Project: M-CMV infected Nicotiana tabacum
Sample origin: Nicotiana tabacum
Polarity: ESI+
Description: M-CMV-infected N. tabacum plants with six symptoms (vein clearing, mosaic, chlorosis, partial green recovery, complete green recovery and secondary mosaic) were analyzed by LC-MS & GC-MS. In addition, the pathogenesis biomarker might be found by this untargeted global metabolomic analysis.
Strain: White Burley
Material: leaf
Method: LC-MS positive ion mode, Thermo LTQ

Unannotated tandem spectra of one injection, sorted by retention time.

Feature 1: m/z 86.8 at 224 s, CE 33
69.0;62 86.9;10000

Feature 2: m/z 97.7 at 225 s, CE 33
55.0;141 68.9;163 97.9;10000

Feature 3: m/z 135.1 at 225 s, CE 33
88.9;4333 135.1;10000

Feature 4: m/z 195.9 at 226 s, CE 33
163.0;2422 163.8;10000 178.0;587 181.7;599

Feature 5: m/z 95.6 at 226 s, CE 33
95.0;7754 95.9;10000

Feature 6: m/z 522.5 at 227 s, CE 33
192.1;1714 193.3;558 227.2;495 325.3;429 328.2;1149 329.3;10000 330.3;2283 331.3;677 503.4;2173 504.4;4661 505.5;2101

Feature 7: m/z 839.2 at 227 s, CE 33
658.8;519 659.4;2874 677.3;491 788.5;463 789.4;823 802.4;699 821.3;10000

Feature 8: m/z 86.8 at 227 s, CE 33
85.9;9331 86.9;10000

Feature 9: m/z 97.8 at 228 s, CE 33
54.9;116 68.8;190 94.9;62 97.9;10000

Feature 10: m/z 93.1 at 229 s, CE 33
60.9;186 75.1;90 92.9;10000

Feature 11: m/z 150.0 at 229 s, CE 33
122.0;499 122.9;1151 129.9;271 131.0;1909 132.0;2379 133.1;406 148.1;111 150.0;10000

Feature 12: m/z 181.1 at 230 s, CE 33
133.0;6567 134.0;10000 135.0;1997 162.0;461 163.0;5293 164.1;453

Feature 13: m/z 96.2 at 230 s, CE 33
95.0;5508 95.9;10000

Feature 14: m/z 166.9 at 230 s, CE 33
93.0;531 120.0;1100 121.0;4316 134.1;633 134.7;10000 137.9;499 139.1;765 148.1;851 149.0;3438 150.0;3923 152.9;987

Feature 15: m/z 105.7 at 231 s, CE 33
59.9;209 73.0;214 77.0;74 86.9;172 88.0;578 89.0;269 105.9;10000

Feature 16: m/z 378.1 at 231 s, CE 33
360.2;10000 361.4;3423

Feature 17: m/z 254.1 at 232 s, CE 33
237.0;10000

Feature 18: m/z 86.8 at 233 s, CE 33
85.9;7427 86.8;10000

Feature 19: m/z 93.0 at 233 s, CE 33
61.1;70 74.9;60 93.0;10000

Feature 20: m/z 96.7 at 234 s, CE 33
69.0;79 96.9;10000

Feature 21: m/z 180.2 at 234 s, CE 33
131.9;596 133.0;6875 134.0;10000 134.9;1666 161.0;430 162.0;764 163.0;4370

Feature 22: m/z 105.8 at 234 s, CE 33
59.8;209 72.9;225 77.0;125 87.9;597 88.9;294 106.0;10000

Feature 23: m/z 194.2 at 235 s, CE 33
166.0;10000 167.0;1752

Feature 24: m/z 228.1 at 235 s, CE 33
211.0;10000

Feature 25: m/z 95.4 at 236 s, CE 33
67.0;10000

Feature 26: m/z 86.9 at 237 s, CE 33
58.9;11 68.9;60 86.8;10000

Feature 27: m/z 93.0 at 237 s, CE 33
60.8;153 74.9;123 91.0;123 92.9;10000

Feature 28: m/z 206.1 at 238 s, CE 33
187.1;611 189.0;10000

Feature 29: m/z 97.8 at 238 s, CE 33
54.9;202 68.9;224 97.9;10000

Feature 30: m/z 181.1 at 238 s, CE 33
133.0;6519 134.0;10000 135.0;2328 161.9;442 163.0;3401

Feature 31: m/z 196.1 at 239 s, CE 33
149.1;440 150.1;10000 163.2;752 163.9;3640

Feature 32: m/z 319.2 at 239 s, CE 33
136.1;767 152.0;767 167.3;804 219.4;779 226.6;1283 231.0;740 256.2;891 259.2;1078 273.2;908 274.3;1153 275.3;802 276.3;1157 283.2;1510 286.2;4968 287.1;2065 288.5;1248 290.1;2014 291.2;903 298.8;1060 300.2;7158 301.2;10000 302.2;4941

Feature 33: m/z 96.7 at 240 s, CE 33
68.9;105 96.9;10000

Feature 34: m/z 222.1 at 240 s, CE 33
118.1;2024 145.1;1230 151.1;1936 160.9;1328 163.0;3367 165.0;2308 175.2;3457 176.3;2025 177.0;3069 178.0;3877 179.2;2267 188.8;2563 189.9;4070 191.0;8359 193.1;2372 194.1;5972 195.2;1772 203.1;9438 204.1;10000 205.2;7153 206.2;1445 207.1;5020

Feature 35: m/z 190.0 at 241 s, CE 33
155.1;523 172.9;10000

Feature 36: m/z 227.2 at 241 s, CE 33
180.1;767 195.0;10000 209.2;6509 210.2;411

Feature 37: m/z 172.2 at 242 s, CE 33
109.1;815 154.0;10000 155.1;563

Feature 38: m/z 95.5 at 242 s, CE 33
95.0;9688 95.8;10000

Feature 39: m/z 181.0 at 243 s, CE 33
132.0;432 133.0;6338 134.0;10000 135.0;1921 148.8;436 162.0;471 163.0;2585

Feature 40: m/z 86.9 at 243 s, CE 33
85.9;7129 86.9;10000

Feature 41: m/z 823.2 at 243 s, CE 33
506.3;1981 538.2;9434 611.5;1174 627.5;5220 628.4;2629 629.5;672 642.9;731 643.5;2456 659.3;9590 660.4;5347 661.4;1055 668.5;1426 699.7;831 700.4;3276 772.8;817 773.5;2732 789.3;1294 790.6;1552 791.4;4944 803.5;690 805.5;10000

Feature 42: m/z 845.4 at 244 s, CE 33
690.4;1838 691.3;539 722.4;1857 813.4;10000 814.5;2262

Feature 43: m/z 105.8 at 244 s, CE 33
59.9;170 72.9;294 77.0;125 86.9;123 87.9;593 88.9;236 105.9;10000

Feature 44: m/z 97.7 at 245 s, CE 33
54.8;271 69.0;197 97.9;10000

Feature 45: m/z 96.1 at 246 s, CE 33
94.9;5376 95.9;10000

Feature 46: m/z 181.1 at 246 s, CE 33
133.0;515 134.0;836 163.0;10000

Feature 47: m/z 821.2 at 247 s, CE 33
303.3;521 583.5;527 627.4;4597 641.5;2362 659.2;10000 789.5;733 803.4;2942

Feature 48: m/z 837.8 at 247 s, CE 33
514.6;1621 642.6;1078 643.7;1521 657.4;1494 659.1;1343 674.6;2891 675.5;5020 676.7;3398 714.5;2651 755.7;1460 760.6;2227 769.5;1368 786.6;1689 788.5;1423 802.8;1405 804.6;10000 805.6;6758 806.6;3936 816.1;1083 818.6;3196 819.6;4485 820.8;5396

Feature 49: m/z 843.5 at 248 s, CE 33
409.3;1702 541.3;4619 542.4;6157 543.3;1370 767.5;1121 811.4;10000 812.5;2991

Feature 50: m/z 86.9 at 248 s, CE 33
57.0;6 58.9;26 69.0;42 86.8;10000

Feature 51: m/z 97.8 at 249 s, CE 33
54.9;157 68.9;203 97.9;10000

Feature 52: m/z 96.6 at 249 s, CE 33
68.9;74 97.0;10000

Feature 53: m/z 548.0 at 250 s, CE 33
529.9;600 531.1;10000

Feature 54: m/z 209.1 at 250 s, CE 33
109.0;3027 123.0;641 135.0;1453 152.8;1405 173.2;751 191.0;10000

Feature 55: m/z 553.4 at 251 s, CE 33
203.1;1088 245.2;10000 246.2;763 311.2;580 331.2;4783 332.3;1392 374.2;1191 491.3;1181 492.4;480 509.3;2983 510.4;1378 535.4;734

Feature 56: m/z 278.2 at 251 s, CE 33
90.9;1395 104.8;1367 116.9;1752 155.0;1059 191.1;1093 233.1;10000 234.2;1804

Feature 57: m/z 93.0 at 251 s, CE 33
61.0;73 74.0;57 75.1;97 92.8;10000

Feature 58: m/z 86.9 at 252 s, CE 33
69.0;83 86.9;10000

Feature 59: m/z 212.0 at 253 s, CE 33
195.0;10000

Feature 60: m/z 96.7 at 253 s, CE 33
95.8;8496 96.9;10000
